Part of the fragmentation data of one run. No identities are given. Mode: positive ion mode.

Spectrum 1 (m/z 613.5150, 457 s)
strong (>30%): 115.057 337.274 355.286 613.513
medium (5-30%): 116.041 133.072 159.053 309.231 319.263 338.260 339.263 356.287 611.466 611.506

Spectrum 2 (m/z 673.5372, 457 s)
strong (>30%): 144.040 586.234 587.238 588.229
medium (5-30%): 126.027 184.052 287.209 338.259 350.259 398.282 571.211 581.193 637.263 641.217

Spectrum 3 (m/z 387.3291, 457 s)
strong (>30%): 127.059
medium (5-30%): 84.046 98.028 225.026 387.326
weak (<5%): 81.035 97.070 115.054 128.062 145.077 185.073 207.013 250.090 299.053

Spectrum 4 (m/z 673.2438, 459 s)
strong (>30%): 586.233 587.237 588.233 673.243
medium (5-30%): 458.203 513.203 545.218 571.209 577.244 581.193 605.240 613.221 637.264 641.216

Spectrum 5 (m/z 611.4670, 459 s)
strong (>30%): 309.230 611.465
medium (5-30%): 95.053 115.057 173.109 175.126 201.143 267.196 285.208 310.233 337.276 338.259 355.284 359.248

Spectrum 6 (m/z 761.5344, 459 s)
strong (>30%): 180.064
medium (5-30%): 131.058 133.073 181.069 184.052 243.193 252.215 260.221 267.196 269.211 277.165 351.208 518.437 520.452

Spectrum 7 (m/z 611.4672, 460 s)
strong (>30%): 115.057 309.230 611.467
medium (5-30%): 95.054 109.071 121.072 135.090 201.144 267.195 285.209 310.233 337.274 338.259 355.287

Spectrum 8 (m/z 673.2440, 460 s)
strong (>30%): 584.238 586.234 587.260 588.268 643.254 673.245
medium (5-30%): 184.050 545.477 565.280 585.239 589.270 615.257 641.218 644.254

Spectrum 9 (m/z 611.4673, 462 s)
strong (>30%): 115.057 309.231 337.276 338.260 355.287 611.466
medium (5-30%): 109.070 116.042 133.071 267.198 285.208 310.233 319.262 608.493

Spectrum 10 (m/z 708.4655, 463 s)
strong (>30%): 708.465
weak (<5%): 89.027 133.059 166.068 177.091 184.054 380.179 511.490 646.444 647.444 674.306 705.509 706.489 706.518

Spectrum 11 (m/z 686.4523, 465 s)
strong (>30%): 686.452
weak (<5%): 89.026 133.059 144.048 166.066 177.090 188.083 528.466 532.470 544.472 669.547 683.440 684.463 684.542

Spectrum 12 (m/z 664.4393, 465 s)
strong (>30%): 664.438
medium (5-30%): 510.484
weak (<5%): 133.059 144.051 166.068 177.092 333.232 511.490 522.483 524.501 644.448 645.453 661.483 662.484

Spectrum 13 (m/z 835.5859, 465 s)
strong (>30%): 262.238 300.072 760.515 817.574
medium (5-30%): 184.052 263.242 318.084 500.479 518.491 519.494 761.520 818.577 832.599 835.585

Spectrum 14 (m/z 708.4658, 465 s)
strong (>30%): 511.490 529.500 646.446 708.469
medium (5-30%): 184.053 380.173 510.486 512.490 528.498 530.507 705.445 705.489 705.541 706.518

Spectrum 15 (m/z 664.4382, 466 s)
strong (>30%): 664.438
weak (<5%): 89.026 133.059 144.051 161.109 333.232 510.485 511.490 522.487 524.503 605.360 661.293 661.484 662.488

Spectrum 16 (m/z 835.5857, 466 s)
strong (>30%): 262.238 300.072 760.516 817.574
medium (5-30%): 184.052 263.242 318.084 500.479 518.491 761.520 818.578 832.597 833.602 835.587

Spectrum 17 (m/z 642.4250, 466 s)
strong (>30%): 642.424
weak (<5%): 133.059 144.051 166.067 177.091 552.272 561.272 584.218 621.296 639.149 639.307 639.491 640.300 640.489

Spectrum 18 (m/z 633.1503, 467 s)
strong (>30%): 633.150
medium (5-30%): 357.058
weak (<5%): 223.046 225.041 284.996 286.994 299.050 301.048 355.060 356.061 358.059 545.253 559.270 619.294

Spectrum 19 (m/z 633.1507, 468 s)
strong (>30%): 633.150
medium (5-30%): 357.059
weak (<5%): 223.046 225.040 284.996 286.994 299.050 300.050 301.047 355.061 356.061 358.059 361.018 545.254

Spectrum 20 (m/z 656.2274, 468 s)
strong (>30%): 355.061 498.462 516.475 517.476 638.572
medium (5-30%): 223.046 260.223 284.996 299.049 356.061 357.058 371.092 639.574 653.298

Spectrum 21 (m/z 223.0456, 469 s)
strong (>30%): 190.980 207.013 208.993
medium (5-30%): 150.999 169.012 191.981 192.978 208.013 209.993 210.990
weak (<5%): 73.010 132.986 189.001 196.955

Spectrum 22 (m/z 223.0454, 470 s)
strong (>30%): 190.980 207.013 208.993
medium (5-30%): 73.010 169.011 191.981 192.977 208.014 209.992 210.990
weak (<5%): 132.986 150.999 178.942 196.955

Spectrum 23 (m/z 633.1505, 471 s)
strong (>30%): 633.150
medium (5-30%): 357.059 494.490 495.493
weak (<5%): 223.045 225.030 284.995 286.994 301.047 355.061 356.060 358.060 598.396 598.899

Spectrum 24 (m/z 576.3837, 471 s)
strong (>30%): 576.383
weak (<5%): 89.026 133.059 144.051 166.067 177.090

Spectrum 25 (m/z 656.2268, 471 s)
strong (>30%): 260.222 498.463 516.474 517.479 638.572
medium (5-30%): 109.070 334.301 355.060 499.465 566.286 576.381 639.582 653.296 654.561

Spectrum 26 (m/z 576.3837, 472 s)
strong (>30%): 576.383
weak (<5%): 89.026 133.058 144.051 166.067 177.089

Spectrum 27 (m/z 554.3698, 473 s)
strong (>30%): 554.370
weak (<5%): 89.026 133.059 144.051 166.067 177.090

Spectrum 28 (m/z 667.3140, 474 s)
strong (>30%): 580.303 581.307 667.314
medium (5-30%): 479.241 521.289 565.280 566.285 575.264 579.296 582.310 607.291 608.294 635.287 636.290

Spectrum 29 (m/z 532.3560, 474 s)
strong (>30%): 532.356
weak (<5%): 133.059 144.051 166.067 177.090

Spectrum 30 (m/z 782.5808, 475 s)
strong (>30%): 782.581
medium (5-30%): 750.555
weak (<5%): 184.052 236.131 277.166 456.363 474.376 475.380 512.320 544.345 751.557 752.562

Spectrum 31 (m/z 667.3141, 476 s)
strong (>30%): 580.304 581.306 667.314
medium (5-30%): 479.241 521.289 565.280 566.286 575.265 579.296 582.311 607.292 608.293 635.287 636.291

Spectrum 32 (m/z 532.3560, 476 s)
strong (>30%): 532.356
weak (<5%): 89.027 133.059 144.051 166.068 177.090 256.064

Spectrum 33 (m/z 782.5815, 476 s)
strong (>30%): 782.581
medium (5-30%): 750.554
weak (<5%): 184.052 277.167 456.366 474.375 475.380 526.336 751.558 752.560

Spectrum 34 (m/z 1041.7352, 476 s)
strong (>30%): 1041.735
weak (<5%): 133.060 954.685 1037.788 1038.788

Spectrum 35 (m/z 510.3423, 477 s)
strong (>30%): 510.342
weak (<5%): 89.027 95.053 123.088 133.059 144.051 177.087 415.423 433.437 457.436 475.448 507.316 507.429 508.430

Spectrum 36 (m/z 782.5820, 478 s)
strong (>30%): 782.582
medium (5-30%): 750.556
weak (<5%): 184.052 456.365 474.377 475.380 751.559 752.565 779.528

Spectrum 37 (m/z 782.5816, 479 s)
strong (>30%): 782.582
medium (5-30%): 184.052 750.556
weak (<5%): 115.057 393.289 413.260 456.365 474.376 484.288 502.406 751.560 752.562 779.536 780.541

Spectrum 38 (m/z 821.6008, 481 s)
strong (>30%): 821.601
medium (5-30%): 184.052
weak (<5%): 806.597 807.602

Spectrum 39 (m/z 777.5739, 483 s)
strong (>30%): 777.575
weak (<5%): 777.947

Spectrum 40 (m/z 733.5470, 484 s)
strong (>30%): 733.547
weak (<5%): 733.908

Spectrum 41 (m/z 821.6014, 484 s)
strong (>30%): 821.600
medium (5-30%): 184.052
weak (<5%): 185.055 804.562 806.596 807.603 808.607 818.620 819.518 819.619

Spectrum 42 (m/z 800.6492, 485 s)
strong (>30%): 184.052 733.546 800.648
medium (5-30%): 89.027 133.059 177.090 185.056 413.260 414.263 734.551 782.596 797.567 798.596
weak (<5%): 755.593

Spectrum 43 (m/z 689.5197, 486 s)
strong (>30%): 689.520
weak (<5%): 689.869

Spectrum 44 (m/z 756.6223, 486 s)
strong (>30%): 133.059 753.549 756.623
medium (5-30%): 89.026 177.090 184.053 221.120 341.332 689.520 690.523 711.564 712.569 754.553
weak (<5%): 459.275

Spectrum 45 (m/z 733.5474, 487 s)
strong (>30%): 733.547

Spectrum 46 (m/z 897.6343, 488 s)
strong (>30%): 897.634

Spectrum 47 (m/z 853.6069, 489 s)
strong (>30%): 853.607
weak (<5%): 184.052 832.615 833.617 851.609

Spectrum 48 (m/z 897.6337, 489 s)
strong (>30%): 897.634

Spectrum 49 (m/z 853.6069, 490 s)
strong (>30%): 853.607
weak (<5%): 184.052 832.612 833.617

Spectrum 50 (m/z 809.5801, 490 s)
strong (>30%): 809.580
weak (<5%): 184.052

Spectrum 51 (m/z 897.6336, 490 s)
strong (>30%): 897.634

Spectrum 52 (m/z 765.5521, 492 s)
strong (>30%): 765.553

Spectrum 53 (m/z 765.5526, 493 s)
strong (>30%): 765.553

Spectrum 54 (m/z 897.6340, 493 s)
strong (>30%): 897.634

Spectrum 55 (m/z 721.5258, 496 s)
strong (>30%): 721.526
medium (5-30%): 115.057
weak (<5%): 240.085 337.275 351.292 355.287 369.302 476.312 494.323 703.599 708.581 718.543 719.474 719.546

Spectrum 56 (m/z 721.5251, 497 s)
strong (>30%): 721.525
weak (<5%): 115.057 351.290 703.600 704.603 708.580 718.544 719.537

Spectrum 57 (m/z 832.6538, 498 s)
strong (>30%): 133.059 184.052 832.655
medium (5-30%): 89.026 177.090 185.055 273.207 291.219 417.367 661.453 662.458 787.597
weak (<5%): 221.122 335.248

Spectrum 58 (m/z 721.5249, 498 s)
strong (>30%): 721.525
weak (<5%): 115.057 703.602 708.577 718.543

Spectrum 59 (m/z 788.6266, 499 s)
strong (>30%): 133.059 788.629
medium (5-30%): 89.026 165.068 177.090 184.052 247.190 291.219 335.248 417.366 491.283 617.427 618.431 743.568

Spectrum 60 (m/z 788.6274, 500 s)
strong (>30%): 133.059 788.627
medium (5-30%): 89.027 165.067 177.090 184.052 221.120 291.219 335.247 417.367 491.281 617.425 618.430 743.573

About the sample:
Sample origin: Rivulariaceae (cyanobacteria)
Mass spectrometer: maXis
This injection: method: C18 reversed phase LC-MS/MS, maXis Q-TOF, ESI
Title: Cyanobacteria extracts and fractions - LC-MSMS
